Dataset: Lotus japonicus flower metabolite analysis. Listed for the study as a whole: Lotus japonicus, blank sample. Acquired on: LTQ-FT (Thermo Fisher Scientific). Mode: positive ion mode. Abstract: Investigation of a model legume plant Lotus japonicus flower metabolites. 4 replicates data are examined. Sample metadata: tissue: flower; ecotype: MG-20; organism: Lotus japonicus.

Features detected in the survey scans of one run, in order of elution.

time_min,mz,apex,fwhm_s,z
6.76,723.199,1.0e5,14,-
6.77,224.187,1.0e5,2,-
6.79,504.194,2.2e5,7,1
6.85,610.221,1.4e5,7,-
6.87,266.233,1.2e5,331,-
6.91,294.264,2.4e5,26,1
6.94,381.072,8.2e4,4,-
7.01,212.114,1.7e5,2,-
7.03,216.121,1.1e5,2,-
7.05,212.115,1.8e5,2,-
7.07,228.108,1.4e5,8,-
7.07,608.205,9.1e4,8,1
7.09,272.134,1.1e5,7,-
7.13,212.113,1.5e5,2,-
7.17,256.081,9.6e4,4,-
7.17,744.085,7.1e4,6,-
7.19,330.140,1.5e5,4,-
7.19,274.140,9.2e4,4,-
7.20,217.118,1.7e5,4,-
7.20,624.236,1.4e5,6,-
7.20,270.118,1.1e5,4,-
7.20,622.221,8.2e4,6,-
7.20,244.093,8.0e4,4,-
7.20,255.098,7.7e4,4,-
7.20,328.124,6.8e4,5,-
7.21,664.118,2.0e5,5,1
7.21,662.216,9.2e4,5,-
7.22,340.124,3.1e5,5,-
7.22,205.118,1.7e5,4,-
7.22,228.134,1.1e5,4,-
7.25,482.108,1.8e5,6,-
7.25,201.123,1.5e5,3,-
7.25,238.092,7.1e4,7,-
7.28,212.111,2.5e5,2,-
7.28,613.160,8.8e4,7,-
7.29,249.206,9.6e4,47,-
7.31,338.145,6.7e4,5,-
7.33,401.240,6.7e4,12,-
7.37,201.123,3.7e5,12,-
7.43,231.135,1.6e5,2,-
7.47,212.111,1.2e5,2,-
7.65,308.091,2.4e5,45,-
7.77,294.264,2.4e5,157,-
7.80,212.115,1.8e5,2,-
7.89,201.122,4.0e5,2,-
7.99,201.122,2.9e5,2,-
8.19,212.114,1.2e5,2,-
8.47,252.217,8.3e4,141,-
8.78,224.184,9.7e4,2,-
9.06,212.112,8.5e4,2,-
9.13,212.111,1.0e5,3,-
9.21,224.186,1.2e5,2,-
9.68,212.113,9.1e4,3,-
9.74,212.112,8.1e4,3,-
9.79,201.123,8.3e4,4,-
9.82,624.235,8.4e4,3,-
9.84,254.123,1.2e5,2,-
9.85,201.123,4.1e5,4,1
9.85,401.240,2.5e5,4,1
9.86,308.091,1.3e6,5,-
9.87,615.176,2.8e5,4,1
9.87,309.094,8.2e4,6,-
9.89,205.119,1.0e5,2,-
9.93,210.061,8.9e4,4,-
9.94,219.136,1.1e5,2,-
9.95,224.185,8.2e4,2,-
9.98,205.080,9.1e4,2,-
10.01,230.989,9.7e4,2,-
10.08,205.084,8.0e4,2,-
10.11,210.061,3.0e5,11,1
10.12,807.064,7.8e4,17,-
10.13,615.036,7.0e4,20,-
10.13,407.043,6.7e4,20,-
10.15,402.088,1.2e5,17,1
10.17,215.016,1.6e5,2,-
10.27,210.059,1.2e6,2,-
10.30,664.118,1.6e5,7,1
10.31,230.989,7.2e4,2,-
10.41,212.111,7.7e4,2,-
10.47,210.059,4.4e5,3,-
10.59,207.159,1.2e5,2,-
10.62,256.139,6.8e4,10,-
10.64,210.061,5.8e5,2,-
10.68,210.061,2.3e5,4,-
10.75,402.088,1.0e5,12,1
10.78,230.991,8.6e4,3,-
10.79,210.059,1.1e6,4,1
10.81,210.061,1.9e5,4,-
10.90,210.062,3.8e5,2,-
11.16,224.186,9.5e4,3,-
11.41,428.176,7.0e4,12,1
11.46,224.185,9.7e4,2,-
11.51,332.096,8.9e4,2,-
11.59,322.107,3.6e5,18,-
11.93,317.096,2.2e5,17,-
11.93,480.114,9.0e4,13,1
11.94,322.103,1.3e5,2,-
11.94,333.070,8.3e4,14,-
12.04,613.161,1.2e5,9,-
12.11,322.107,1.0e6,9,1
12.16,643.208,1.7e5,8,1
12.17,469.161,1.9e5,11,1
12.26,295.114,8.2e5,10,1
12.27,322.103,2.7e5,2,-
12.31,279.155,1.9e6,8,1
12.50,294.264,1.1e5,14,-
12.56,496.124,9.2e4,10,-
12.59,483.066,9.2e4,28,-
12.63,284.134,1.1e5,9,-
12.68,344.155,8.8e4,9,1
12.81,414.235,1.4e5,7,1
12.87,215.140,1.1e5,2,-
12.98,387.224,8.7e4,9,1
13.44,627.153,8.5e4,2,-
13.50,434.203,2.3e5,7,1
13.51,270.155,2.1e5,9,1
13.51,627.177,1.5e5,8,-
13.52,627.159,1.6e5,2,-
13.56,627.153,1.2e5,2,-
13.71,294.264,2.0e5,156,-
13.71,664.232,1.3e5,10,1
13.74,666.247,1.6e5,18,1
13.89,388.197,8.0e4,12,1
13.99,294.154,2.2e5,2,-
14.11,268.104,1.1e6,7,1
14.11,916.318,1.6e5,6,1
14.12,268.139,2.7e6,2,-
14.13,666.247,1.0e5,10,1
14.20,269.145,1.3e5,2,-
14.26,268.136,3.5e5,3,-
14.37,268.135,2.1e5,2,-
14.38,641.179,1.1e5,2,-
14.38,252.217,8.1e4,148,-
14.43,321.101,1.6e5,2,-
14.46,641.170,1.3e5,2,-
14.47,270.155,3.6e5,8,-
14.47,298.186,7.8e4,8,1
14.53,275.110,1.1e5,8,-
14.55,641.165,1.2e5,2,-
14.60,266.233,9.3e4,231,-
14.64,664.231,8.1e4,22,1
14.76,401.240,8.7e4,8,1
14.77,642.193,1.6e5,5,1
14.78,641.192,3.6e5,7,-
14.78,321.099,1.6e5,7,2
14.81,459.658,6.9e4,7,2
14.83,295.144,2.7e5,3,-
14.87,641.176,1.0e5,2,-
14.89,295.144,3.9e5,2,-
14.89,300.106,9.3e4,5,-
14.96,284.099,1.3e5,8,-
15.12,300.106,9.7e4,7,-
15.16,295.150,3.3e5,10,1
15.17,294.121,2.6e5,2,-
15.50,348.129,7.3e4,9,1
15.61,270.095,4.2e5,12,-
15.65,514.194,1.8e5,7,-
15.66,267.144,1.2e5,4,-
15.66,224.187,9.6e4,2,-
15.67,495.219,2.8e5,10,1
15.67,293.171,1.8e5,17,-
15.67,761.802,9.0e4,12,-
15.70,265.139,1.7e6,12,1
15.71,270.088,6.5e5,2,-
15.71,294.174,1.1e5,2,-
15.71,761.300,1.2e5,12,1
15.72,637.747,1.7e5,12,2
15.73,512.246,4.7e5,12,1
15.73,517.201,2.1e5,15,1
15.77,294.117,1.6e5,2,-
15.79,224.186,1.0e5,2,-
15.93,286.129,1.3e5,9,-
15.95,224.185,8.8e4,2,-
16.01,294.116,2.2e5,2,-
16.08,294.176,2.2e5,2,-
16.21,252.217,8.3e4,76,-
16.33,231.134,1.2e5,5,1
16.33,483.243,9.5e4,8,1
16.34,276.192,1.9e5,13,-
16.54,294.264,2.1e5,100,1
16.97,252.211,8.2e4,4,-
17.05,279.151,2.2e5,2,-
17.14,540.277,2.9e5,8,1
17.16,279.155,7.5e5,9,1
17.16,545.233,2.1e5,8,-
17.16,307.186,1.8e5,9,1
17.17,284.110,3.1e5,2,1
17.20,284.104,2.6e5,2,-
17.31,279.149,2.1e5,3,-
17.34,279.144,2.5e5,2,-
17.35,536.246,2.1e5,6,1
17.35,305.171,7.9e4,9,1
17.36,277.139,8.1e5,7,1
17.36,541.202,1.7e5,11,-
17.37,282.095,1.6e5,15,-
17.43,425.192,1.3e6,8,1
17.43,207.113,1.1e5,4,-
17.43,427.208,8.8e4,8,1
17.47,207.113,1.3e5,4,1
17.48,331.166,1.0e5,9,1
